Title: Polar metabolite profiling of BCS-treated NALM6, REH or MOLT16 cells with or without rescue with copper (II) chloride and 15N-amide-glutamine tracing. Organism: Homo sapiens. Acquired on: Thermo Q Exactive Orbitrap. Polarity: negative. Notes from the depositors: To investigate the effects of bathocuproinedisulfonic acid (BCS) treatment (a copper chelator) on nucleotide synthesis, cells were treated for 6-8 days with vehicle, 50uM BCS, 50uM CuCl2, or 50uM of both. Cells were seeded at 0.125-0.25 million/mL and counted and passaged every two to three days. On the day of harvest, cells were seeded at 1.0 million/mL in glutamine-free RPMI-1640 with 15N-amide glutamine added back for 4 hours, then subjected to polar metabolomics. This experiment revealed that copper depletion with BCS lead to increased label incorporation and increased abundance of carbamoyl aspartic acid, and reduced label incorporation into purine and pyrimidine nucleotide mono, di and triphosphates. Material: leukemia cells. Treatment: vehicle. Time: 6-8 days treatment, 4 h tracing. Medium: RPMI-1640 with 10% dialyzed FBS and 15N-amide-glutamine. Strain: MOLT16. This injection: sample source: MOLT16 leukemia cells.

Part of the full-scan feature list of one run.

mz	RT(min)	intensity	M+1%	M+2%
261.990	4.14	1.5e6	-	-
227.012	4.14	1.2e6	-	-
194.012	4.14	1.1e6	-	-
416.948	4.16	1.5e6	-	-
230.996	4.16	1.2e6	-	-
189.980	4.18	1.9e6	-	-
139.031	4.18	1.8e6	-	-
307.127	4.20	1.3e6	-	-
277.990	4.21	2.2e6	-	-
257.943	4.21	2.0e6	-	-
257.935	4.21	1.5e6	-	-
260.096	4.21	1.3e6	-	-
125.999	4.21	1.2e6	-	-
310.978	4.21	1.1e6	-	-
395.760	4.21	9.1e5	-	-
153.948	4.23	1.0e6	-	-
178.989	4.26	1.6e6	-	-
306.844	4.28	1.7e6	-	-
244.008	4.28	7.3e5	-	-
229.999	4.30	2.0e6	-	-
88.107	4.30	1.7e6	-	-
260.096	4.30	1.0e6	-	-
139.025	4.33	2.0e6	-	-
200.985	4.33	1.6e6	-	-
307.009	4.33	1.1e6	-	-
258.030	4.35	1.5e6	-	-
395.023	4.35	1.4e6	-	-
88.106	4.35	1.1e6	-	-
258.024	4.37	1.6e6	-	-
305.979	4.37	1.5e6	-	-
258.020	4.38	1.3e6	-	-
258.873	4.40	1.5e6	-	-
78.906	4.40	1.2e6	-	-
243.991	4.42	2.0e6	-	-
257.932	4.42	1.5e6	-	-
176.019	4.45	1.9e6	-	-
259.095	4.45	1.5e6	-	-
259.967	4.45	1.4e6	-	-
259.964	4.45	1.2e6	-	-
275.013	4.45	1.2e6	-	-
259.867	4.50	1.4e6	-	-
230.080	4.50	1.3e6	-	-
76.748	4.50	1.1e6	-	-
307.128	4.52	1.9e6	-	-
241.975	4.52	2.3e6	-	-
175.983	4.52	2.0e6	-	-
309.993	4.52	1.6e6	-	-
139.995	4.52	1.4e6	-	-
263.972	4.54	1.3e6	-	-
261.222	4.54	1.2e6	-	-
178.988	4.55	2.2e6	-	-
257.936	4.55	2.1e6	-	-
306.841	4.55	1.8e6	-	-
259.872	4.55	1.5e6	-	-
246.970	4.55	1.2e6	-	-
262.977	4.57	1.8e6	-	-
229.894	4.57	1.3e6	-	-
88.107	4.62	2.0e6	-	-
259.964	4.62	1.9e6	-	-
173.027	4.62	1.7e6	-	-
257.952	4.64	2.0e6	-	-
306.845	4.64	1.6e6	-	-
141.986	4.64	1.4e6	-	-
258.016	4.66	1.4e6	-	-
258.876	4.66	1.3e6	-	-
259.998	4.66	9.1e5	-	-
140.052	4.67	1.9e6	-	-
260.091	4.67	1.6e6	-	-
307.128	4.68	1.9e6	-	-
259.095	4.68	1.7e6	-	-
286.972	4.69	1.4e6	-	-
78.906	4.69	1.3e6	-	-
307.000	4.71	2.1e6	-	-
263.972	4.71	1.2e6	-	-
310.978	4.71	9.7e5	-	-
416.948	4.76	7.2e5	-	-
259.963	4.76	2.3e6	-	-
138.944	4.76	2.3e6	-	-
259.870	4.76	1.7e6	-	-
260.094	4.76	1.6e6	-	-
76.748	4.81	1.3e6	-	-
306.843	4.83	1.9e6	-	-
155.978	4.83	1.7e6	-	-
274.001	4.83	1.2e6	-	-
152.986	4.86	2.1e6	-	-
260.093	4.86	1.4e6	-	-
259.874	4.88	1.2e6	-	-
289.954	4.88	1.2e6	-	-
233.978	4.91	2.3e6	-	-
198.987	4.91	1.9e6	-	-
243.991	4.91	1.8e6	-	-
229.975	4.93	2.2e6	-	-
138.970	4.93	2.2e6	-	-
307.128	4.93	2.0e6	-	-
310.978	4.93	1.6e6	-	-
259.966	4.93	1.6e6	-	-
394.885	4.93	1.4e6	-	-
258.029	4.98	2.2e6	-	-
78.906	4.98	1.8e6	-	-
263.972	4.98	1.5e6	-	-
